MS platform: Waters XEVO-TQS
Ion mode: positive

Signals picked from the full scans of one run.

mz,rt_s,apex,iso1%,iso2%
143.864,176,3.1e6,-,-
236.716,176,3.1e6,-,-
122.539,176,3.0e6,-,-
224.037,176,2.7e6,-,-
324.438,176,2.7e6,-,-
176.843,176,2.4e6,-,-
144.248,178,1.7e7,-,-
74.315,178,5.6e6,-,-
325.143,178,4.7e6,-,-
74.379,178,4.5e6,-,-
178.508,178,4.3e6,-,-
258.102,178,4.3e6,-,-
170.951,178,4.2e6,-,-
123.371,178,4.0e6,-,-
258.487,178,3.9e6,-,-
148.410,178,3.9e6,-,-
177.163,178,3.8e6,-,-
257.974,178,3.7e6,-,-
325.079,178,3.3e6,-,-
122.603,178,3.1e6,-,-
258.423,178,3.1e6,-,-
177.547,178,3.1e6,-,-
87.700,178,3.0e6,-,-
178.700,178,2.8e6,-,-
280.834,178,2.5e6,-,-
224.229,178,2.1e6,-,-
182.158,180,1.4e7,-,-
100.188,180,7.1e6,-,-
171.080,180,5.6e6,-,-
181.646,180,5.2e6,-,-
171.144,180,4.8e6,-,-
143.992,180,4.6e6,-,-
161.218,180,4.5e6,-,-
87.828,180,4.4e6,-,-
143.928,180,4.1e6,-,-
227.559,180,3.4e6,-,-
170.695,180,3.1e6,-,-
221.732,180,3.1e6,-,-
237.292,180,2.8e6,-,-
181.582,180,2.6e6,-,-
238.444,180,2.5e6,-,-
194.709,180,2.4e6,-,-
222.884,180,2.3e6,-,-
150.203,180,2.2e6,-,-
182.222,183,1.4e7,-,-
182.414,183,1.2e7,-,-
182.286,183,1.2e7,-,-
182.030,183,1.2e7,-,-
182.350,183,1.2e7,-,-
181.966,183,1.2e7,-,-
181.902,183,1.1e7,-,-
182.094,183,1.1e7,-,-
182.542,183,1.1e7,-,-
181.838,183,1.0e7,-,-
182.478,183,9.1e6,-,-
181.774,183,8.3e6,-,-
144.120,183,8.0e6,-,-
182.606,183,7.3e6,-,-
181.710,183,7.3e6,-,-
74.251,183,5.6e6,-,-
293.512,183,4.2e6,-,-
148.602,183,4.2e6,-,-
88.213,183,4.0e6,-,-
293.576,183,4.0e6,-,-
170.823,183,3.8e6,-,-
73.675,183,3.7e6,-,-
293.640,183,3.5e6,-,-
182.734,183,3.1e6,-,-
171.400,183,3.1e6,-,-
281.154,183,2.7e6,-,-
295.433,183,2.7e6,-,-
149.371,185,8.1e6,-,-
148.923,185,7.6e6,-,-
149.243,185,6.7e6,-,-
149.115,185,6.5e6,-,-
149.307,185,5.8e6,-,-
99.676,185,5.2e6,-,-
148.666,185,5.2e6,-,-
280.770,185,4.7e6,-,-
171.016,185,4.5e6,-,-
148.474,185,4.2e6,-,-
87.892,185,4.1e6,-,-
118.056,185,4.0e6,-,-
149.947,185,3.9e6,-,-
149.883,185,3.6e6,-,-
150.011,185,3.4e6,-,-
117.800,185,3.3e6,-,-
118.312,185,3.2e6,-,-
149.435,185,3.2e6,-,-
117.736,185,3.1e6,-,-
160.642,185,3.0e6,-,-
114.213,185,3.0e6,-,-
114.341,185,2.9e6,-,-
160.770,185,2.6e6,-,-
199.191,185,2.6e6,-,-
324.502,185,2.5e6,-,-
128.942,185,2.4e6,-,-
193.941,187,2.7e6,-,-
179.020,187,2.5e6,-,-
148.859,189,5.8e6,-,-
